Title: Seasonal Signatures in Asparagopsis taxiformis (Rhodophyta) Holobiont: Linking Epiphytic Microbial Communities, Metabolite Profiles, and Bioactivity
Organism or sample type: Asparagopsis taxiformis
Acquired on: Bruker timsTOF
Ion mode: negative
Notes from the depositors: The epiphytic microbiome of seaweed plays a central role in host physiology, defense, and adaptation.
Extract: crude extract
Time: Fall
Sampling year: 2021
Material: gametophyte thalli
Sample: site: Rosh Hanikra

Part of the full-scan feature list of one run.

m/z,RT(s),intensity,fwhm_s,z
587.4533,549,2.8e3,7,-
689.5221,549,2.1e3,7,-
621.0143,549,2.0e3,11,-
983.4048,551,3.9e3,18,-
755.6398,551,3.4e3,9,-
613.8928,551,1.9e3,7,-
221.0672,551,1.4e3,48,-
869.5095,553,2.0e3,7,-
1145.2781,553,1.4e3,11,-
241.0754,553,1.2e3,9,-
174.8411,553,1.1e3,17,-
541.8349,556,3.4e3,16,-
600.5469,556,1.9e3,13,-
383.1750,556,1.4e3,11,-
658.9878,558,2.4e3,17,-
198.8401,558,1.3e3,11,-
845.3908,560,4.0e3,8,-
656.9898,560,3.1e3,21,-
830.8897,560,2.3e3,8,-
802.5770,560,2.2e3,26,-
196.8429,560,2.2e3,28,-
441.2627,560,2.0e3,29,-
949.3398,560,1.9e3,8,-
791.5433,560,1.4e3,19,-
130.9443,560,1.4e3,24,-
455.2710,562,2.5e3,39,-
545.3881,562,2.0e3,8,-
614.4453,562,1.1e3,8,-
316.7395,564,1.5e3,51,-
630.4413,566,2.9e3,13,-
271.2554,566,2.9e3,19,-
299.0448,566,1.1e3,15,-
621.4416,568,3.3e3,9,-
586.4515,568,3.2e3,11,-
589.3376,568,1.5e3,33,-
620.4573,569,2.4e3,11,-
598.4512,569,2.3e3,11,-
555.8502,571,3.3e3,21,-
652.2869,573,2.0e3,9,-
720.2945,577,4.0e3,13,-
721.5012,577,3.5e3,8,-
717.4715,577,2.6e3,15,-
221.1547,577,2.5e3,90,-
706.3907,577,1.9e3,26,-
653.4273,577,1.8e3,23,-
124.9244,577,1.5e3,19,-
927.3435,579,2.5e3,9,-
614.4458,579,2.2e3,8,-
679.4534,579,2.0e3,9,-
126.9213,579,1.4e3,56,-
625.5597,581,3.8e3,13,1
605.4075,581,2.3e3,11,-
369.3006,584,3.6e3,9,-
705.4708,584,3.6e3,13,-
421.2810,586,1.7e3,121,-
524.4321,588,3.5e3,11,-
666.3016,588,3.0e3,17,-
929.3567,588,1.8e3,9,-
742.6196,588,1.8e3,45,-
383.3523,590,3.6e3,7,-
805.5128,590,3.6e3,11,1
345.0157,590,2.9e3,13,-
536.2937,590,2.8e3,13,-
628.4618,590,2.8e3,8,-
678.2773,590,1.5e3,9,-
569.8658,592,3.8e3,17,-
488.2567,592,3.6e3,11,-
473.2820,592,3.4e3,36,1
612.2710,592,3.3e3,9,-
587.4358,592,3.0e3,17,-
305.0030,592,2.5e3,15,-
734.5901,592,2.0e3,45,-
285.1264,592,1.5e3,23,-
677.2812,592,1.5e3,8,-
665.5098,594,3.2e3,17,1
715.4993,596,2.3e3,13,-
226.8309,596,2.0e3,68,-
705.5834,596,1.2e3,19,-
555.2670,598,3.0e3,102,1
642.4775,598,1.9e3,11,-
720.3207,601,2.0e3,21,-
480.9531,601,1.8e3,8,-
239.0605,605,2.5e3,9,-
689.4865,605,1.7e3,8,-
626.2714,607,3.2e3,13,-
686.5035,607,1.9e3,9,1
367.3582,609,3.9e3,21,-
550.4472,609,3.5e3,11,-
767.5310,609,3.3e3,17,1
807.5288,609,2.4e3,15,-
701.5408,609,2.3e3,9,-
774.4921,609,2.1e3,8,-
466.3110,609,1.3e3,21,-
328.2861,611,4.0e3,11,-
583.8816,611,3.0e3,22,-
963.6259,611,2.7e3,15,1
630.5093,611,2.1e3,28,-
734.3096,611,2.1e3,8,-
316.7393,611,1.6e3,51,-
485.4573,611,1.5e3,13,-
720.4071,611,1.5e3,38,-
702.3034,611,1.1e3,8,-
441.2628,613,3.9e3,47,1
644.5261,613,3.2e3,26,1
378.2956,613,1.4e3,41,-
297.2438,613,1.4e3,15,-
827.5535,615,2.8e3,11,-
771.5164,615,2.7e3,17,-
481.3026,615,2.6e3,123,-
825.5720,615,1.8e3,11,-
124.9245,615,1.6e3,8,-
818.3079,616,3.3e3,34,-
669.4768,616,3.2e3,11,-
839.5879,616,2.2e3,26,-
644.4948,616,1.8e3,13,-
126.9212,616,1.5e3,21,-
841.6033,618,3.4e3,65,-
669.3201,618,1.4e3,13,-
218.8311,620,3.9e3,73,-
697.4071,620,3.4e3,9,-
171.1027,620,1.6e3,13,-
562.4422,620,1.3e3,15,-
489.3798,620,1.3e3,21,-
678.2780,622,1.8e3,24,-
677.2814,622,1.8e3,32,-
665.5354,622,1.6e3,39,-
556.3016,622,1.6e3,15,-
817.5587,622,1.3e3,25,-
819.3123,622,1.2e3,15,-
540.3282,622,1.1e3,8,-
702.3295,624,3.4e3,17,-
835.5603,624,2.7e3,15,-
827.5872,624,2.3e3,66,1
842.6071,624,1.6e3,57,-
367.2624,624,1.5e3,28,-
653.5357,626,2.1e3,47,-
813.5338,628,3.8e3,8,-
724.4563,628,2.6e3,114,-
775.5556,628,1.7e3,19,-
916.6005,628,1.6e3,15,-
815.5427,628,1.3e3,19,-
351.2031,630,4.0e3,128,-
699.4218,630,3.7e3,8,-
214.8350,630,3.5e3,69,-
297.0475,630,2.6e3,8,-
487.3652,630,1.8e3,17,-
526.3124,630,1.2e3,25,-
365.2650,632,3.5e3,45,-
523.3928,632,2.4e3,112,-
236.1056,632,1.5e3,19,-
789.5723,633,2.9e3,20,1
474.3299,633,2.5e3,41,2
597.8970,633,2.1e3,24,-
677.5066,633,1.9e3,30,-
585.5278,633,1.8e3,26,-
837.5739,633,1.5e3,15,-
294.1793,633,1.4e3,28,-
851.5529,635,2.1e3,20,-
779.4970,635,2.1e3,13,-
807.5251,635,1.8e3,24,-
582.3590,635,1.8e3,73,-
837.5384,635,1.6e3,22,-
277.1821,635,1.3e3,30,-
548.4245,637,3.3e3,103,-
621.4793,637,3.3e3,47,1
695.4756,637,1.5e3,34,-
328.2858,639,4.0e3,11,-
734.3095,639,3.9e3,31,-
365.2846,639,3.6e3,15,-
665.4905,639,2.4e3,75,-
599.4895,639,2.3e3,28,-
750.3040,639,1.9e3,13,-
456.8530,641,3.8e3,8,-
607.4571,641,3.6e3,22,1
726.2599,641,1.8e3,11,-
805.5167,641,1.8e3,11,-
487.2686,641,1.6e3,19,-
869.4760,643,4.0e3,8,-
759.6170,643,3.1e3,76,-
977.6413,643,1.9e3,19,-
421.1488,643,1.6e3,78,-
297.2434,643,1.3e3,11,-
585.4733,643,1.2e3,9,-
444.8524,644,3.3e3,8,-
679.2756,644,3.2e3,108,-
909.3916,644,2.8e3,8,-
697.5071,644,2.7e3,11,-
433.2635,644,1.8e3,73,-
531.3724,644,1.8e3,62,-
929.4223,644,1.6e3,15,-
717.6114,646,2.9e3,83,-
198.8400,646,2.1e3,49,-
711.4230,646,1.4e3,9,-
196.8429,648,3.8e3,36,-
611.3836,648,2.9e3,67,-
732.3304,648,2.6e3,24,-
773.6327,648,2.3e3,44,1
591.3370,648,2.0e3,59,-
514.3602,648,1.7e3,22,-
553.3114,648,1.6e3,42,-
299.0447,650,3.2e3,90,-
357.3195,650,3.1e3,49,-
863.5906,650,2.9e3,19,-
467.2323,650,2.9e3,55,-
755.5275,650,2.6e3,56,1
365.2185,650,2.4e3,75,-
699.4202,650,2.3e3,9,-
840.4775,650,2.3e3,13,-
719.0036,650,2.1e3,11,-
647.3060,650,2.0e3,40,-
569.2826,650,2.0e3,30,-
343.2677,650,1.9e3,88,-
129.0557,650,1.7e3,49,-
618.2813,650,1.6e3,9,-
718.7919,650,1.5e3,13,-
525.3105,652,3.2e3,113,-
718.6089,652,3.0e3,22,3
537.3961,652,3.0e3,60,-
719.6785,652,2.7e3,13,-
719.6489,652,2.6e3,8,-
1211.7515,652,2.5e3,15,1
719.7095,652,2.5e3,8,-
719.7478,652,2.4e3,13,-
719.1974,652,2.4e3,11,-
669.6046,652,2.4e3,48,-
719.7826,652,2.2e3,11,-
103.0037,652,2.2e3,43,-
232.9254,652,2.1e3,8,-
718.8298,652,2.0e3,9,3
719.8809,652,2.0e3,11,-
121.0296,652,1.9e3,55,-
718.7569,652,1.9e3,8,-
539.3926,652,1.6e3,11,-
756.6358,652,1.5e3,23,-
827.5104,652,1.3e3,9,-
221.0673,654,4.0e3,73,-
501.4169,654,4.0e3,72,1
539.3265,654,3.6e3,69,1
253.0933,654,3.5e3,56,-
718.5741,654,2.8e3,19,2
725.4442,654,2.5e3,23,-
719.1119,654,2.5e3,13,2
804.4996,654,2.4e3,32,-
691.5194,654,2.0e3,58,-
657.3346,654,2.0e3,32,-
877.6046,654,2.0e3,19,-
850.5054,654,1.9e3,46,-
669.4095,654,1.8e3,9,-
705.4720,654,1.7e3,11,-
788.5597,654,1.6e3,17,-
705.2060,654,1.4e3,8,-
671.3508,654,1.3e3,15,-
406.2890,654,1.2e3,13,-
527.4471,656,3.6e3,41,1
561.4385,656,3.6e3,59,1
194.9061,656,3.5e3,19,-
742.6197,656,3.2e3,26,1
419.1515,656,3.1e3,82,-
845.6363,656,2.6e3,33,1
443.1417,656,2.5e3,65,-
383.1748,656,2.3e3,87,-
864.5217,656,2.2e3,31,-
756.5698,656,2.1e3,24,-
765.5556,656,2.1e3,24,-
717.5728,656,1.9e3,34,-
174.0771,656,1.8e3,50,-
455.2714,656,1.8e3,33,-
555.3099,656,1.7e3,58,-
199.1703,656,1.7e3,78,-
779.5724,656,1.5e3,35,-
625.3993,656,1.5e3,37,-
612.3864,656,1.3e3,18,-
411.3846,658,3.5e3,8,-
485.2713,658,2.9e3,75,-
515.2816,658,2.5e3,58,-
709.4902,658,2.5e3,38,-
585.3602,658,2.2e3,71,-
893.4939,658,2.1e3,23,-
645.5164,658,1.8e3,43,-
755.4262,658,1.8e3,28,-
794.5454,660,2.2e3,27,-
425.1854,660,2.1e3,48,-
477.3874,660,1.9e3,58,-
549.4223,660,1.4e3,49,-
311.1174,661,2.4e3,115,-
731.4363,661,2.4e3,50,-
831.5199,661,2.2e3,11,-
487.2687,661,1.4e3,20,-
124.9916,661,1.3e3,11,-
689.5043,663,4.0e3,7,-
699.5233,663,3.9e3,10,-
170.8452,663,3.0e3,65,-
443.3574,663,2.8e3,11,-
367.1626,663,2.4e3,76,-
237.0986,663,2.1e3,73,-
873.5031,663,1.8e3,18,-
189.8743,663,1.4e3,23,-
509.4574,663,1.4e3,13,-
653.3573,663,1.1e3,11,-
279.8131,665,3.5e3,47,-
709.4084,665,3.0e3,13,-
141.0171,665,2.9e3,52,-
290.7757,665,2.4e3,55,-
760.6201,665,2.1e3,70,-
769.4869,665,1.6e3,23,-
242.7902,666,3.3e3,6,-
363.1849,666,2.6e3,108,-
711.4227,666,2.3e3,6,-
334.7259,666,1.7e3,8,-
174.8410,668,2.9e3,56,-
332.7281,668,2.0e3,7,-
196.9098,668,1.6e3,42,-
171.1028,668,1.4e3,38,-
564.3451,669,3.3e3,5,-
919.4438,669,2.6e3,10,-
100.9262,669,2.3e3,36,-
284.2613,669,2.1e3,34,-
144.9649,669,2.0e3,283,-
127.0014,669,1.8e3,54,-
320.9984,669,1.4e3,6,-
403.3249,671,3.5e3,103,-
216.8542,671,1.5e3,17,-
115.9207,672,2.5e3,120,-
365.2646,672,1.5e3,21,-
725.4543,672,1.3e3,13,-
749.5377,673,2.6e3,19,1
473.2956,674,2.9e3,5,-
658.2803,674,1.8e3,16,-
101.9338,675,1.8e3,45,-
591.4634,675,1.5e3,33,-
236.1056,675,1.1e3,9,-
665.5385,675,1.1e3,10,-
680.3176,678,2.1e3,12,-
476.2760,680,3.8e3,10,-
496.2821,680,3.5e3,9,-
556.3015,680,2.3e3,11,-
391.0215,680,2.2e3,9,-
405.0367,680,2.0e3,12,-
666.3029,680,1.4e3,5,-
625.5063,680,1.2e3,9,-
363.3269,681,2.6e3,9,-
316.7400,681,1.4e3,14,-
602.4552,682,2.5e3,7,-
305.0032,682,1.3e3,5,-
481.4267,686,1.7e3,6,-
220.1477,688,1.9e3,5,-
655.4217,688,1.6e3,5,-
983.5925,689,3.3e3,7,1
461.3632,689,2.7e3,7,-
720.2976,690,2.8e3,7,-
973.5659,690,2.7e3,11,1
937.5884,691,1.9e3,10,-
316.8897,693,1.5e3,19,-
237.9160,697,3.5e3,19,-
154.9474,697,3.3e3,28,-
376.8566,697,3.0e3,16,-
234.9209,697,1.6e3,23,-
374.8606,697,1.2e3,5,-
416.8148,699,2.9e3,15,-
100.9680,699,2.5e3,20,-
216.8539,699,1.5e3,12,-
411.2566,699,1.0e3,6,-
320.8815,700,3.6e3,11,-
298.8790,700,2.9e3,12,-
176.9494,700,2.8e3,25,-
300.8750,700,2.6e3,11,-
356.8487,700,1.8e3,18,-
180.9410,701,3.9e3,16,-
378.8525,701,3.0e3,14,-
239.9118,701,2.1e3,18,-
418.8114,701,1.9e3,8,-
380.8480,701,1.9e3,8,-
156.9435,701,1.6e3,12,-
322.8770,701,1.3e3,5,-
436.8208,703,2.4e3,9,-
382.8407,703,2.1e3,14,-
137.8919,703,1.9e3,11,-
174.9542,703,1.9e3,14,-
201.8930,703,1.8e3,6,-
132.9003,704,2.5e3,23,-
384.8354,704,2.3e3,15,-
121.0297,704,1.5e3,17,-
158.9390,705,3.5e3,18,-
160.9349,706,1.3e3,10,-
354.8534,707,2.7e3,20,-
196.9027,709,3.9e3,83,-
274.8802,709,2.9e3,15,-
180.9264,709,2.2e3,18,-
188.9055,710,2.5e3,37,-
286.8912,711,3.5e3,23,-
224.9068,712,1.1e3,4,-
116.9725,713,1.9e3,16,-
134.9733,713,1.8e3,63,-
354.8587,714,1.7e3,13,-
248.8957,716,1.6e3,11,-
288.8889,716,1.4e3,14,-
118.9518,717,3.8e3,20,-
429.2132,717,1.4e3,7,-
458.8274,718,2.4e3,43,-
392.8555,719,3.2e3,26,-
